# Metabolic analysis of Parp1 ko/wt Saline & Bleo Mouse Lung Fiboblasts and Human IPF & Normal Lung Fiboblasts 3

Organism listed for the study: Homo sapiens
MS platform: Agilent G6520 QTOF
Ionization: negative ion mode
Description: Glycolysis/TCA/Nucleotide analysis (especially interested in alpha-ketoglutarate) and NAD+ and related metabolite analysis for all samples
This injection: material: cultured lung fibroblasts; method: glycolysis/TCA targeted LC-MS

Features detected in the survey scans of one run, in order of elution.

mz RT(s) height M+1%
409.295 123 5.0e2 -
92.927 123 4.9e2 -
395.274 124 9.3e2 -
285.098 124 8.8e2 -
428.350 124 8.8e2 -
684.601 124 6.6e2 -
462.348 124 5.2e2 -
390.304 124 4.7e2 -
423.150 125 6.5e2 -
439.301 126 9.2e2 -
389.291 126 7.4e2 -
338.246 126 7.4e2 -
338.334 126 4.6e2 -
445.202 127 8.0e2 -
386.815 127 6.5e2 -
728.604 127 4.6e2 -
563.550 128 7.1e2 -
585.344 128 6.6e2 -
595.535 128 5.0e2 -
659.537 128 5.0e2 -
704.561 129 7.9e2 -
445.197 129 6.7e2 -
235.177 129 5.5e2 -
362.290 129 5.3e2 -
253.214 130 7.3e2 -
351.232 131 9.5e2 -
152.933 131 7.9e2 -
158.125 131 7.3e2 -
308.294 131 6.2e2 -
595.541 131 5.8e2 -
242.055 132 7.0e2 -
989.008 132 4.7e2 -
403.312 133 8.9e2 -
428.342 133 7.8e2 -
269.247 133 7.0e2 -
258.916 133 6.6e2 -
367.342 133 6.0e2 -
624.574 133 5.7e2 -
792.572 133 5.5e2 64
709.935 134 5.6e2 -
